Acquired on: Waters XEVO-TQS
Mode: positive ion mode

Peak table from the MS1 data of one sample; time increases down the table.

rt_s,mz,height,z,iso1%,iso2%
805,324.966,3.9e6,-,-,-
805,515.957,3.8e6,-,-,-
805,100.180,3.6e6,-,-,-
805,499.764,3.5e6,-,-,-
805,214.493,3.1e6,-,-,-
805,531.447,2.9e6,-,-,-
806,531.255,3.5e6,-,-,-
807,153.112,7.8e6,-,-,-
807,153.368,5.2e6,-,-,-
807,283.683,5.0e6,-,-,-
807,150.040,4.0e6,-,-,-
807,83.027,3.5e6,-,-,-
807,181.082,3.2e6,-,-,-
808,149.336,1.0e7,-,-,-
808,152.856,8.0e6,-,-,-
808,152.984,7.9e6,-,-,-
808,153.176,6.9e6,-,-,-
808,527.926,5.1e6,-,-,-
808,139.031,4.5e6,-,-,-
808,88.851,4.1e6,-,-,-
808,350.632,3.8e6,-,-,-
808,213.725,3.8e6,-,-,-
808,325.030,3.6e6,-,-,-
808,89.235,3.5e6,-,-,-
808,324.774,3.5e6,-,-,-
809,152.600,6.5e6,-,-,-
809,427.630,4.9e6,-,-,-
810,152.792,8.6e6,-,-,-
810,336.999,5.8e6,-,-,-
810,124.822,4.5e6,-,-,-
810,527.798,4.2e6,-,-,-
810,496.628,3.0e6,-,-,-
811,148.376,1.0e7,-,-,-
811,153.048,7.4e6,-,-,-
811,539.639,4.8e6,-,-,-
811,97.044,4.5e6,-,-,-
811,285.219,4.1e6,-,-,-
811,325.158,4.0e6,-,-,-
811,531.318,3.6e6,-,-,-
811,97.236,3.5e6,-,-,-
811,181.595,3.3e6,-,-,-
812,152.728,7.8e6,-,-,-
812,138.967,5.4e6,-,-,-
812,88.723,4.0e6,-,-,-
812,176.986,4.0e6,-,-,-
813,540.663,5.2e6,-,-,-
813,181.211,4.9e6,-,-,-
813,139.095,4.9e6,-,-,-
813,554.488,4.2e6,-,-,-
813,109.013,3.7e6,-,-,-
813,146.904,3.3e6,-,-,-
813,528.438,3.1e6,-,-,-
814,152.920,8.6e6,-,-,-
814,153.304,7.7e6,-,-,-
814,563.449,5.0e6,-,-,-
814,337.255,4.4e6,-,-,-
814,82.835,4.3e6,-,-,-
814,181.275,3.7e6,-,-,-
814,284.643,3.7e6,-,-,-
814,428.206,3.6e6,-,-,-
815,240.223,7.1e6,-,-,-
815,166.553,5.4e6,-,-,-
815,82.963,4.1e6,-,-,-
815,83.027,3.4e6,-,-,-
815,516.277,3.3e6,-,-,-
816,495.924,6.1e6,-,-,-
816,324.646,5.3e6,-,-,-
816,301.156,4.0e6,-,-,-
816,374.570,3.3e6,-,-,-
817,239.775,7.7e6,-,-,-
817,240.479,4.9e6,-,-,-
817,240.415,4.9e6,-,-,-
817,395.244,4.5e6,-,-,-
817,96.980,4.2e6,-,-,-
817,80.914,4.1e6,-,-,-
817,515.701,3.9e6,-,-,-
818,240.031,9.2e6,-,-,-
818,240.095,8.8e6,-,-,-
818,240.159,8.2e6,-,-,-
818,240.351,7.3e6,-,-,-
818,239.903,7.3e6,-,-,-
818,239.839,7.2e6,-,-,-
818,240.287,6.6e6,-,-,-
818,350.888,6.5e6,-,-,-
818,239.711,6.4e6,-,-,-
818,180.954,4.8e6,-,-,-
818,324.838,4.1e6,-,-,-
818,181.018,4.1e6,-,-,-
818,97.108,3.8e6,-,-,-
818,311.717,3.5e6,-,-,-
818,465.649,2.9e6,-,-,-
819,239.967,8.3e6,-,-,-
819,239.647,6.3e6,-,-,-
820,324.710,4.7e6,-,-,-
821,324.902,4.8e6,-,-,-
821,539.703,4.6e6,-,-,-
821,139.223,3.9e6,-,-,-
821,55.824,3.3e6,-,-,-
822,809.933,4.5e6,-,-,-
822,100.180,4.4e6,-,-,-
822,285.219,4.4e6,-,-,-
822,499.700,4.1e6,-,-,-
822,194.780,3.8e6,-,-,-
822,350.568,3.5e6,-,-,-
822,83.091,3.5e6,-,-,-
822,96.916,3.4e6,-,-,-
822,133.271,3.2e6,-,-,-
823,550.200,3.4e6,-,-,-
824,540.727,5.7e6,-,-,-
824,350.632,5.0e6,-,-,-
824,331.943,4.7e6,-,-,-
824,124.886,4.6e6,-,-,-
824,336.615,3.9e6,-,-,-
824,357.097,3.8e6,-,-,-
824,120.470,3.7e6,-,-,-
825,213.853,5.0e6,-,-,-
825,195.036,4.0e6,-,-,-
826,337.063,4.8e6,-,-,-
826,181.211,3.6e6,-,-,-
826,537.015,3.2e6,-,-,-
827,151.768,5.8e6,-,-,-
827,167.385,5.8e6,-,-,-
827,427.630,5.0e6,-,-,-
827,428.206,4.4e6,-,-,-
827,284.963,4.3e6,-,-,-
827,177.114,4.1e6,-,-,-
827,531.318,3.8e6,-,-,-
827,300.964,3.5e6,-,-,-
828,82.899,4.9e6,-,-,-
828,427.822,4.6e6,-,-,-
828,94.932,4.0e6,-,-,-
828,89.235,3.8e6,-,-,-
828,97.172,3.7e6,-,-,-
828,356.905,3.7e6,-,-,-
828,82.771,3.6e6,-,-,-
829,325.222,5.6e6,-,-,-
829,336.807,4.8e6,-,-,-
829,285.347,4.4e6,-,-,-
829,427.694,4.1e6,-,-,-
829,284.899,3.8e6,-,-,-
830,534.071,4.2e6,-,-,-
830,324.966,3.8e6,-,-,-
830,332.711,3.8e6,-,-,-
830,56.016,3.5e6,-,-,-
831,495.860,6.5e6,-,-,-
831,497.588,6.0e6,-,-,-
831,279.394,5.5e6,-,-,-
831,177.050,4.9e6,-,-,-
831,88.851,4.8e6,-,-,-
831,428.078,3.7e6,-,-,-
832,496.308,6.8e6,-,-,-
832,515.637,4.6e6,-,-,-
832,403.116,4.3e6,-,-,-
833,554.360,6.4e6,-,-,-
833,88.659,4.9e6,-,-,-
833,83.091,4.5e6,-,-,-
833,83.219,3.5e6,-,-,-
834,351.080,6.9e6,-,-,-
834,313.061,4.8e6,-,-,-
834,336.679,4.7e6,-,-,-
834,495.732,4.5e6,-,-,-
834,177.178,4.5e6,-,-,-
834,82.707,4.4e6,-,-,-
835,337.191,5.6e6,-,-,-
835,337.127,4.8e6,-,-,-
835,472.946,4.2e6,-,-,-
835,133.271,3.6e6,-,-,-
836,350.952,7.7e6,-,-,-
836,351.016,6.6e6,-,-,-
836,394.540,5.5e6,-,-,-
836,336.935,5.4e6,-,-,-
836,554.488,4.4e6,-,-,-
836,224.798,4.4e6,-,-,-
836,285.283,4.1e6,-,-,-
836,356.969,4.0e6,-,-,-
836,94.996,3.8e6,-,-,-
836,473.074,3.6e6,-,-,-
837,496.052,6.8e6,-,-,-
837,55.952,4.8e6,-,-,-
837,284.835,4.8e6,-,-,-
837,152.024,4.5e6,-,-,-
837,139.031,4.2e6,-,-,-
838,514.613,6.8e6,-,-,-
838,324.774,5.0e6,-,-,-
838,132.567,4.7e6,-,-,-
838,374.570,4.4e6,-,-,-
838,528.246,4.3e6,-,-,-
838,278.434,4.0e6,-,-,-
839,516.341,5.3e6,-,-,-
839,325.094,4.8e6,-,-,-
839,125.014,4.2e6,-,-,-
840,124.950,5.3e6,-,-,-
840,324.646,5.1e6,-,-,-
841,336.871,5.1e6,-,-,-
842,540.855,5.1e6,-,-,-
842,472.818,4.9e6,-,-,-
842,496.500,4.7e6,-,-,-
842,554.424,4.6e6,-,-,-
842,83.027,4.3e6,-,-,-
843,539.895,6.7e6,-,-,-
843,537.207,5.0e6,-,-,-
843,194.780,4.7e6,-,-,-
843,285.411,4.7e6,-,-,-
843,472.754,4.4e6,-,-,-
843,537.335,3.9e6,-,-,-
844,350.824,6.4e6,-,-,-
844,58.449,5.0e6,-,-,-
844,472.882,4.4e6,-,-,-
845,224.862,6.4e6,-,-,-
845,89.107,5.0e6,-,-,-
845,536.823,4.5e6,-,-,-
845,473.266,4.5e6,-,-,-
846,176.922,5.2e6,-,-,-
846,528.054,4.4e6,-,-,-
846,528.182,3.9e6,-,-,-
846,367.017,3.7e6,-,-,-
847,59.345,1.0e7,-,-,-
847,177.114,7.0e6,-,-,-
847,121.238,5.7e6,-,-,-
847,534.007,5.1e6,-,-,-
847,124.758,5.1e6,-,-,-
847,531.510,5.0e6,-,-,-
847,124.822,4.3e6,-,-,-
847,528.310,4.0e6,-,-,-
847,534.071,3.9e6,-,-,-
848,120.918,6.6e6,-,-,-
848,225.118,6.2e6,-,-,-
848,402.796,5.4e6,-,-,-
848,325.222,5.1e6,-,-,-
848,534.135,5.0e6,-,-,-
848,94.868,4.8e6,-,-,-
848,285.347,4.8e6,-,-,-
848,176.986,4.8e6,-,-,-
848,427.694,4.7e6,-,-,-
848,536.759,4.4e6,-,-,-
848,138.839,4.0e6,-,-,-
848,94.996,3.9e6,-,-,-
849,394.924,9.3e6,-,-,-
849,351.208,6.1e6,-,-,-
849,753.928,5.2e6,-,-,-
849,426.670,5.0e6,-,-,-
849,622.846,4.5e6,-,-,-
849,534.391,4.0e6,-,-,-
850,621.758,8.8e6,-,-,-
850,623.102,5.8e6,-,-,-
850,754.248,5.3e6,-,-,-
850,124.694,3.8e6,-,-,-
851,514.677,9.9e6,-,-,-
851,621.694,8.6e6,-,-,-
851,622.462,7.0e6,-,-,-
851,622.526,7.0e6,-,-,-
851,88.915,5.4e6,-,-,-
851,472.690,5.3e6,-,-,-
851,95.124,5.0e6,-,-,-
851,81.106,4.6e6,-,-,-
851,403.180,4.6e6,-,-,-
851,88.595,4.2e6,-,-,-
851,88.659,4.2e6,-,-,-
851,124.886,4.1e6,-,-,-
852,621.950,1.1e7,-,-,-
852,395.372,5.4e6,-,-,-
852,176.794,5.2e6,-,-,-
852,622.654,5.2e6,-,-,-
852,622.782,5.0e6,-,-,-
852,125.142,4.7e6,-,-,-
852,224.798,4.5e6,-,-,-
853,516.277,6.2e6,-,-,-
853,622.718,5.5e6,-,-,-
853,540.791,5.1e6,-,-,-
853,351.336,4.3e6,-,-,-
853,623.038,4.2e6,-,-,-
854,622.398,8.7e6,-,-,-
854,622.590,6.3e6,-,-,-
854,622.910,5.6e6,-,-,-
854,195.100,5.1e6,-,-,-
854,402.924,4.9e6,-,-,-
854,89.235,3.8e6,-,-,-
855,531.575,8.1e6,-,-,-
855,533.687,6.4e6,-,-,-
855,533.815,6.2e6,-,-,-
855,294.436,4.0e6,-,-,-
856,515.445,1.1e7,-,-,-
856,515.957,6.3e6,-,-,-
856,177.050,5.4e6,-,-,-
856,176.858,5.3e6,-,-,-
857,394.796,8.2e6,-,-,-
857,181.595,5.0e6,-,-,-
858,496.116,7.7e6,-,-,-
858,473.074,5.7e6,-,-,-
858,83.027,4.3e6,-,-,-
859,350.760,6.8e6,-,-,-
859,754.056,6.3e6,-,-,-
859,554.424,6.0e6,-,-,-
859,152.600,5.6e6,-,-,-
859,110.677,4.9e6,-,-,-
860,351.272,6.2e6,-,-,-
860,176.730,5.5e6,-,-,-
860,354.792,5.3e6,-,-,-
860,754.376,5.0e6,-,-,-
860,80.914,4.5e6,-,-,-
860,152.536,4.5e6,-,-,-
860,153.304,4.4e6,-,-,-
860,121.174,4.4e6,-,-,-
861,515.765,7.6e6,-,-,-
861,100.052,6.5e6,-,-,-
861,395.308,5.7e6,-,-,-
861,225.246,5.2e6,-,-,-
861,540.663,4.6e6,-,-,-
862,325.222,6.2e6,-,-,-
862,89.107,6.1e6,-,-,-
862,754.120,5.3e6,-,-,-
862,354.856,4.2e6,-,-,-
863,539.959,6.5e6,-,-,-
863,754.184,6.1e6,-,-,-
863,331.687,5.5e6,-,-,-
864,167.321,8.9e6,-,-,-
864,324.966,6.4e6,-,-,-
864,537.207,5.3e6,-,-,-
864,224.670,4.6e6,-,-,-
865,533.751,7.0e6,-,-,-
865,312.677,5.6e6,-,-,-
865,279.394,5.1e6,-,-,-
865,402.988,5.0e6,-,-,-
865,82.707,4.2e6,-,-,-
866,167.385,6.9e6,-,-,-
866,473.138,6.0e6,-,-,-
866,516.149,5.8e6,-,-,-
866,533.943,4.6e6,-,-,-
866,58.449,4.4e6,-,-,-
867,294.308,9.8e6,-,-,-
867,516.085,6.6e6,-,-,-
867,88.723,5.3e6,-,-,-
867,539.703,4.6e6,-,-,-
867,124.758,4.3e6,-,-,-
867,97.044,3.6e6,-,-,-
868,533.559,9.9e6,-,-,-
868,166.617,9.9e6,-,-,-
868,561.593,8.0e6,-,-,-
868,152.664,6.3e6,-,-,-
868,374.570,5.4e6,-,-,-
868,350.632,4.7e6,-,-,-
868,89.235,4.5e6,-,-,-
869,394.604,7.1e6,-,-,-
869,473.202,6.2e6,-,-,-
869,366.889,4.8e6,-,-,-
869,146.776,4.0e6,-,-,-
870,355.112,4.8e6,-,-,-
870,368.105,3.9e6,-,-,-
871,166.809,1.1e7,-,-,-
871,516.213,7.0e6,-,-,-
871,472.882,5.6e6,-,-,-
871,224.862,5.5e6,-,-,-
871,147.096,4.0e6,-,-,-
871,82.963,3.9e6,-,-,-
872,167.129,1.1e7,-,-,-
872,471.666,7.8e6,-,-,-
872,224.926,5.9e6,-,-,-
873,166.745,9.9e6,-,-,-
873,395.180,9.1e6,-,-,-
873,176.986,5.9e6,-,-,-
873,495.860,5.5e6,-,-,-
873,374.634,4.5e6,-,-,-
873,536.759,4.2e6,-,-,-
873,427.758,4.1e6,-,-,-
873,124.950,4.1e6,-,-,-
874,167.065,1.0e7,-,-,-
874,166.681,9.4e6,-,-,-
874,166.553,8.3e6,-,-,-
874,540.471,8.1e6,-,-,-
874,148.504,6.6e6,-,-,-
874,224.798,5.3e6,-,-,-
874,534.135,5.0e6,-,-,-
875,395.052,8.2e6,-,-,-
875,563.449,6.9e6,-,-,-
875,89.043,6.0e6,-,-,-
875,394.540,5.4e6,-,-,-
875,176.730,5.2e6,-,-,-
875,278.434,5.1e6,-,-,-
876,515.509,8.7e6,-,-,-
876,395.244,7.7e6,-,-,-
876,516.021,7.3e6,-,-,-
876,516.341,6.1e6,-,-,-
876,177.178,6.1e6,-,-,-
876,182.427,5.4e6,-,-,-
876,181.146,4.9e6,-,-,-
876,285.475,4.9e6,-,-,-
876,224.734,4.9e6,-,-,-
876,125.142,4.4e6,-,-,-
876,367.209,3.9e6,-,-,-
877,515.893,6.4e6,-,-,-
877,312.869,5.5e6,-,-,-
877,146.968,4.8e6,-,-,-
877,402.924,4.5e6,-,-,-
878,473.010,6.2e6,-,-,-
878,225.182,6.1e6,-,-,-
878,539.767,5.7e6,-,-,-
878,534.007,5.6e6,-,-,-
878,367.081,5.2e6,-,-,-
878,152.856,5.1e6,-,-,-
878,531.510,4.9e6,-,-,-
